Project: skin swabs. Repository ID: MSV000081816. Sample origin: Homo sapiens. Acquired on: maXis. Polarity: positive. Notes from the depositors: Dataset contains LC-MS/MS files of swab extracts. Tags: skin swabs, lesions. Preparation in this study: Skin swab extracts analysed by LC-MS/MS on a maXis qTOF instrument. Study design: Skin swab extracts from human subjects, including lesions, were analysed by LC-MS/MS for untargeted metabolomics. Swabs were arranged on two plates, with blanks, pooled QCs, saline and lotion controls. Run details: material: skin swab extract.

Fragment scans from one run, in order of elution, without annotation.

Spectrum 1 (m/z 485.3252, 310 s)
large (>20%)	485.3211 249.1502
small (<20%)	300.2286 103.0732 190.1646 87.0784 447.2248 257.1490 250.1423 159.1132 351.2339 467.3013 466.2143 183.1262 227.1423 460.1498 243.0924 262.0884 275.1635 388.2556 483.2912 441.3298 316.2310 202.1117 415.2878 464.1042 217.1410 355.2422

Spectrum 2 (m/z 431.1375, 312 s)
large (>20%)	119.0861 415.2139 221.0787 281.1357 228.1228 413.3784
small (<20%)	277.1053 237.0710 135.0846 384.6855 408.1324 408.0114 193.0457 251.1395 194.0616 130.0633 334.1852 395.1714 275.2226 282.1474 387.2529 133.0633 147.0653 177.0565 205.1432 382.2817 255.2147 82.9463

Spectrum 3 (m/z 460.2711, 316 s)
large (>20%)	415.2085 460.2663 119.0848 416.2128 362.3226 417.2433
small (<20%)	359.2232 121.0985 458.3490 135.0832 399.1364 245.1090 171.0134 283.1450 144.1073 256.1218 431.6649 142.9391 145.0497 175.0657 458.3106 234.0168 457.3987 259.0775 111.0577 271.2359 441.3340 170.8976

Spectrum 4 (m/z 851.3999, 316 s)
large (>20%)	807.9914 437.1879 438.1872 133.0831 168.0112 89.0657 120.0870 301.1486 287.1259 231.1774 481.2645 605.1082
small (<20%)	319.9245 401.9743 524.1797 380.1363 228.1162 250.9597 420.9066 132.0761 511.0787 543.9553 838.5215 304.1681 359.2107 457.3191 304.9078 578.3616

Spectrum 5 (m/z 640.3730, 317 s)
large (>20%)	560.4119 561.4126 331.1537
small (<20%)	638.4107 437.1931 148.9891 562.4205 494.0480 637.4359 630.8080 117.0910 150.9908 540.4498 134.0878 325.1245 211.1475 637.4011 313.1730 115.0773 561.4816 587.2924 623.2962 341.1806 177.1146 316.1728 336.1649 375.3273 402.2117

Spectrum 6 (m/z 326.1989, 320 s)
large (>20%)	183.1687 268.2672 202.1968 201.1876 306.2213 279.2418 307.2130 243.2081 203.1795 261.1862 117.0761 97.0627 309.1531 286.8293 215.8073 165.0909 207.0309 266.2119 144.0279 290.2051
small (<20%)	173.1332 299.1675 233.1853 205.1699 257.1530

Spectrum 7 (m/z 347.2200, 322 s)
large (>20%)	345.2027 151.1006 187.1189 312.2580 296.1927 312.0992 329.2021 287.1891 331.1498 288.1565 331.1921 133.0847 332.2793 183.0498 216.9480 231.1293 301.1707
small (<20%)	303.1952

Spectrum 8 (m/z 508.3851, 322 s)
large (>20%)	402.3222 358.2971 314.2645 508.3818 490.3698
small (<20%)	270.2434 491.3779 315.2717 446.3433 359.2941 253.1477 477.5208 447.3490 337.1515 471.3135 384.1530 446.1603 176.1271 402.4015 403.3286 505.3121 271.2477 321.1900 360.2867 373.2355 492.3655 296.1671 114.0923

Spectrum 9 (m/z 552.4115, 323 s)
large (>20%)	358.2967 402.3173 550.6324 552.4111 446.3514 89.0559 314.2676 198.1324 147.0939
small (<20%)	549.8495 447.3647 403.3257 315.2664 464.2849 534.3963 131.0826 233.0722 409.2722 375.9932 550.3749 104.0796 185.1524 376.2498 250.1806 331.7297 149.1311 226.2107 307.0847

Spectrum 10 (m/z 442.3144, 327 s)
large (>20%)	442.3196 177.1097 425.2453
small (<20%)	111.1171 97.0628 435.9642 241.1205 175.0038 113.9607 397.3373 260.9828 380.1078 403.1321 257.1862 439.1146 169.1002 273.2574 395.2868 426.1637 381.0888 149.1282 243.9080

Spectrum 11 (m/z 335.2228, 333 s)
large (>20%)	317.2114 272.2081 335.2270 187.1101 289.2131 288.1819 229.1602 287.1958 315.1982 199.1481 241.1608 193.0830 171.1366 261.1409 209.1191 261.2306 319.2269 185.1314 290.2166 274.1311 218.1773 243.2094 273.2228 215.1344 158.9728 127.9994 333.1393 255.1688

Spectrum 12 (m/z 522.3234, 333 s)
large (>20%)	481.2910 482.2970 133.0862 483.2977 460.3067 520.3016 331.1842 341.0691 209.1121 317.2040 175.1124 261.1443 237.1024 202.0611 355.1613 345.3215 323.2245 486.3091 280.2054 429.7364 302.0645 462.1982 503.3204 188.1441 385.2618 420.9701 247.8555 320.9939

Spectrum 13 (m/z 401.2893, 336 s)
large (>20%)	401.2865
small (<20%)	82.0272 135.1200 191.1065 399.2593 209.1199 381.3481 361.1995 177.1619 341.2131 399.1733 228.1152 111.0445 239.1409 173.0945 330.1542 225.1404 399.2159 224.8758 256.2234 375.1508 257.2267 319.1206 173.1326 345.1586

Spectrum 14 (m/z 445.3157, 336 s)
large (>20%)	445.3149
small (<20%)	443.3532 443.2562 424.2336 314.1768 323.2087 178.2049 443.3159 135.1220 385.2701 167.0698 285.1143 317.1745 373.0792 415.0429 255.2147 307.1601 424.1166 253.0665 239.1193 373.2605 212.2340 265.1270 391.2686 425.1350 429.2448 405.7829 442.3242

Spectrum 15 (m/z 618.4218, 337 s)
large (>20%)	618.4172
small (<20%)	616.4744 227.9242 615.8782 343.6569 173.1533 353.1588 413.9646 241.1485 458.0011 598.4511 286.0772 317.1518 558.0118 261.1314 615.4674 303.2386 245.9424 282.1674 288.9349 463.8004 206.9648 228.1251 269.9341 581.2264 291.9389 556.3074 359.2120

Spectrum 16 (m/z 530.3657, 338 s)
large (>20%)	530.3661
small (<20%)	228.1168 229.8480 338.1571 428.3275 253.1820 191.1319 459.8037 527.6556 138.1127 234.1569 283.1726 213.1073 299.1562 362.2290 422.2681 512.3829 89.0648 459.2898 361.8970 239.1445 98.9873 331.1553 511.3701 212.1437 415.2755 475.2619 103.0774

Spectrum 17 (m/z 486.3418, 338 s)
large (>20%)	486.3388 484.3901
small (<20%)	467.3599 447.8039 438.7515 117.0918 469.4526 229.1414 319.6960 90.0643 330.7914 425.3395 452.2011 379.1499 239.1644 406.2760 207.0592 427.2892 280.0960 391.2654 402.1313 159.1348 247.0752 469.3835 462.9980 442.2749 483.3383 119.0253

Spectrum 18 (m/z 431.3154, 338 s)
large (>20%)	228.1231 431.3151 195.1375 207.1401 135.1186 181.1225 250.1911 131.0895 395.2809 177.1270 189.1032 377.3002 395.3169 413.2958 360.0854
small (<20%)	158.0844 267.1517 410.3158 420.2337 93.0679 291.1937 189.1698 351.2529 133.1046 284.2225 137.1003 165.1272 159.9518

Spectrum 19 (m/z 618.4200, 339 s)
large (>20%)	618.4167
small (<20%)	540.0143 145.1247 596.9662 263.0017 393.9725 317.7015 616.4695 413.9742 312.0085 500.2552 558.0479 275.1403 165.9390 319.1646 424.3112 238.1078 343.1589 228.1328 133.0656 285.1689 312.2598 403.7840 345.1923 338.1864 615.3356 377.2231 455.9695

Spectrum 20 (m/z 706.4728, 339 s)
large (>20%)	706.4683
small (<20%)	704.5216 258.0192 478.2682 273.1089 670.3467 330.2309 355.1636 331.1581 546.7579 635.3742 429.1552 500.1315 666.9512 663.0325 404.1375 704.3270 341.2144 387.0164 685.3562 704.4385 687.4963 391.1660 628.2726 650.3886 665.0483 513.3669 619.0436

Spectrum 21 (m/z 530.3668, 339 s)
large (>20%)	295.6843 512.3524 528.4140 506.8228 185.0937 396.1479 506.3465 500.3013 166.0811 503.3175 395.1234 313.1414 362.0599 511.2985 464.2738 513.3884 327.1925 391.1988 521.3474 413.1818 397.1264 490.2745 262.1849 450.2612 221.1295 233.0963 349.1798 510.4788

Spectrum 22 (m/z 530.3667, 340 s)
large (>20%)	530.3646
small (<20%)	528.4207 89.0593 228.1206 303.2498 491.1788 365.1518 511.3877 147.0942 127.1570 453.8331 444.9172 258.2799 300.2067 323.1281 516.3157 528.3624 217.1046 317.2138 352.0742 129.0955 351.2472 472.3353 133.0904 188.1182 212.1475 363.2377 420.2250

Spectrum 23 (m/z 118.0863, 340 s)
large (>20%)	118.0843
small (<20%)	90.9034

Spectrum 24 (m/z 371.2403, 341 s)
large (>20%)	371.2392 315.1937 329.1991 268.2670 356.2033 360.0182 111.1229 133.0837 369.2955
small (<20%)	369.1613 332.2202 353.2459 147.0638 333.1803 369.2404 344.1482

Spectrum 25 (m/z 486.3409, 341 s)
large (>20%)	486.3354 446.1128
small (<20%)	393.2039 101.0600 157.0968 215.1781 403.1632 173.1171 423.2129 378.1350 111.1199 325.1452 254.2561 98.9851 237.1711 185.1867 198.0643 483.2580 469.3772 347.0621 325.2085 220.8090 133.0885 302.2265 218.1073 234.2349 89.0611 484.4023

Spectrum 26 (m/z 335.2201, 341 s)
large (>20%)	316.1997 335.2164 273.2141 290.2161 269.1900 319.2220 333.2282 187.1139 179.1397 301.2195 219.9666 295.0326 273.1865 291.2281 333.0892 255.2142 185.1342 249.0713 175.1406 186.1608 272.2075 121.0683 299.1360
small (<20%)	291.1166 271.1986 298.1857 195.1458 262.2244

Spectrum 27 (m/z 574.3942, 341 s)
large (>20%)	574.3909 572.4260
small (<20%)	258.2706 571.3497 472.3519 181.0818 319.2375 429.0233 333.1738 449.3459 115.0807 259.2838 295.1746 572.3827 154.0604 240.2268 133.0849 478.3625 128.9632 549.7885 317.2055 415.2498 367.2065 228.1151 386.1935 177.1195 189.1509 261.2034

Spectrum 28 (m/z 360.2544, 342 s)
large (>20%)	256.2191 315.1993 256.2398 316.1933 255.2429 187.1072 318.3028 319.2318 283.2365 234.0177 360.2552 145.0628 271.0543 344.2918 297.2538 212.2401 323.1057
small (<20%)	141.1250 341.1548 192.0716 213.1262 295.1150 257.2282 319.3062 273.1408 256.1906 315.8641 197.9664

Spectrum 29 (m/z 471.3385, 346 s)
large (>20%)	471.3392
small (<20%)	215.1778 173.1350 468.3168 468.7821 150.0678 151.1169 453.3557 437.3185 188.1835 380.2052 407.2776 428.3414 451.3620 457.3453 217.1601 187.1406 429.1178 321.7094 133.0735 431.3177 439.3569 188.1517 454.3090 324.2551 357.2703 437.2877 451.2247

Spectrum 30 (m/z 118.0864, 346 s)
large (>20%)	118.0868
small (<20%)	118.3168

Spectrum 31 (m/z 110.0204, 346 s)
large (>20%)	110.0203 77.9975
small (<20%)	98.8550

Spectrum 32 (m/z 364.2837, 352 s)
large (>20%)	319.2269 364.2835 171.1175
small (<20%)	302.2156 195.1151 318.2114 362.2711 317.2015 107.0838 322.2438 320.2274 303.2273 255.3204 292.1127 200.1480

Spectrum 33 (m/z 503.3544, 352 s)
large (>20%)	503.3553
small (<20%)	501.3246 409.3096 187.1488 189.1602 209.1446 437.3068 177.1083 456.3112 190.0916 410.3177 319.1403 171.1131 266.2493 229.1581 455.3138 213.1682 396.3006 500.2062 89.0638 229.1259 215.1446 333.2125 263.1783 369.2837 359.2704 215.1808 411.3387

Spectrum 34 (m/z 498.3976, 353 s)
large (>20%)	498.4034 187.1494 409.3152 481.3833 455.3194 413.3064
small (<20%)	228.1236 189.1671 117.1087 229.2143 261.1895 320.2199 210.0707 482.3823 309.2641 466.2948 89.0586 281.1794 221.1497 483.3102 215.1768 148.0886 437.3245 133.0843 329.9521 437.2842 111.1207 147.1021

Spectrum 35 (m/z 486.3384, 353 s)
large (>20%)	484.3916 227.2067 191.1799 263.1866 314.2005 101.0698 171.1820 243.1445 484.2729 85.0634 484.3177 230.2190 408.3275 386.2281 341.1842 257.2272 469.3251 147.0997 470.3395 395.3061 298.1947 436.3324 447.0984 461.1557 217.1599 225.1129 428.2110 440.2693

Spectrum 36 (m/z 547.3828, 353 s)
large (>20%)	228.1171 547.3775
small (<20%)	133.0877 188.1033 341.2144 341.1992 177.1064 347.2281 161.1294 525.3187 538.3685 545.3264 191.1034 545.2889 481.2851 451.2317 220.1223 177.1388 431.3584 511.3057 229.1234 494.2932 309.1922 342.2540 331.2368 342.2207 117.0876 254.1541

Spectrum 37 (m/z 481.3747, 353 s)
large (>20%)	177.1139 270.2464 133.0871 481.3791 479.3027 175.1325 191.1175 127.1564 134.0415 439.2467 276.1550 442.2910 131.1088 248.1607 158.9478 163.0398 163.1472 479.3661 377.2010 277.2030 185.1565 273.2245 259.1731 399.1787 134.0892 265.0694 413.2339 474.3155

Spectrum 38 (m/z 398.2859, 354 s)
large (>20%)	398.2864 379.3092 341.2075 364.1931 343.1865 380.3088
small (<20%)	380.2339 396.2783 357.1471 291.9371 173.0215 396.2451 339.1823 352.2303 268.0745 380.2746 308.1414 308.1239 299.1104 122.1129 188.0255 187.8132 251.0984

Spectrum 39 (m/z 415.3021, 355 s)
large (>20%)	415.2990
small (<20%)	271.1241 392.1814 85.0663 193.1184 205.1594 115.0732 119.0870 124.1150 133.0982 413.2803 287.2024 357.2130 189.1568 331.1835 177.1166 221.1517 389.1926 98.9176 283.1788 312.2342 363.2956 118.9939 399.2828 308.2466 304.8470 377.2461 101.0607

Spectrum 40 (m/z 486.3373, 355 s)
large (>20%)	486.3413
small (<20%)	293.1507 199.1176 235.1491 470.3296 484.3066 155.0963 89.0620 85.0996 261.1837 467.3424 174.0989 133.0840 440.2511 335.2064 423.1386 468.2603 229.1245 167.1027 360.2022 89.0480 121.0703 363.1364 465.2503 183.0985 252.7932 315.1997 405.1707

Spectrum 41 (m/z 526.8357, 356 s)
large (>20%)	319.2229 133.0844 526.8329 341.2036 320.2281 524.3233 525.2929 518.3154 328.0960 478.2868 215.0661 396.2143 117.0893 280.1447 291.1882 187.0599 205.1566 131.0700 481.3449 368.7339 201.1215 145.1032 203.8435 425.1042 322.1202 464.2972 509.3258 281.2054

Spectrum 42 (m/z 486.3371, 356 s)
large (>20%)	486.3380 133.0837 467.3566 483.4058 484.3782 243.1544 251.1729 151.0350 377.1937 147.0975
small (<20%)	231.1851 183.0975 89.0596 416.3112 227.2056 255.1682 393.2863 425.2878 460.2822 361.1775 466.2524 469.3253 203.0423 331.0118 370.1089 466.2183 191.1350 409.1169

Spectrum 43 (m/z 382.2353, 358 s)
large (>20%)	341.2090 382.2354
small (<20%)	342.2186 320.2295 343.2141 240.2332 339.1959 343.8060 256.1989 150.1018 251.1334 273.2200 196.1777 380.2039 341.3067 324.2611

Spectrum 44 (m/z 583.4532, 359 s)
large (>20%)	240.2314 566.4252 567.4282
small (<20%)	241.2334 568.4321 372.3100 212.2351

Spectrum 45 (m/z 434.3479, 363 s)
large (>20%)	240.2308 434.3441 241.2332
small (<20%)	212.2349 406.3531

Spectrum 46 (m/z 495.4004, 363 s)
large (>20%)	254.2473 255.2509 240.2316 478.3730 493.3940
small (<20%)	492.3909 448.3629 479.3763 256.2530 241.2370

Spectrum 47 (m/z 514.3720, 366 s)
large (>20%)	514.3676
small (<20%)	471.3466 261.1296 457.3310 411.3250 425.3477 175.1475 189.1631 121.1006 439.3114 247.1707 201.1618 187.1465 512.3562 219.1394 140.1027 277.2116 375.3087 237.1860 397.3038 472.3468 321.2402 315.1655 223.1685 233.1906 285.1677 238.1800 310.1896

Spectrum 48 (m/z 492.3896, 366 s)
large (>20%)	254.2472 492.3840
small (<20%)	255.2479 240.2283 228.1240 471.3508 133.0867 472.3402 449.3599 409.3452 261.1703 301.2110 453.3344 147.0790 437.3278 227.1220 133.1017 362.7514 119.0846

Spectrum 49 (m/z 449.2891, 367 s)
large (>20%)	449.2851
small (<20%)	431.3070 204.1003 255.2507 198.8737 446.7772 257.2239 384.4447 107.1066 241.0615 406.3796 325.2308 371.2093 257.0519 244.1010 319.1947 432.1662 265.0562 321.2399 410.2516 240.2359 433.1618 337.1683 319.2307 395.3444 447.2643 254.2441 431.0457

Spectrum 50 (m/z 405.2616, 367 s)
large (>20%)	405.2607 254.2389 255.2502
small (<20%)	240.2329 96.0874 312.1161 214.9500 375.7036 367.1487 171.0607 240.2080 163.0674 212.2374 403.2556 254.2151 400.8564 308.1277

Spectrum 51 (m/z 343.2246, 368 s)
large (>20%)	343.2214 341.2071 325.2218
small (<20%)	175.1026 185.1311 105.0348 203.1802 239.1695 286.2166 305.2471 301.1614 326.1942 313.2130 323.1929 230.1668 230.1011
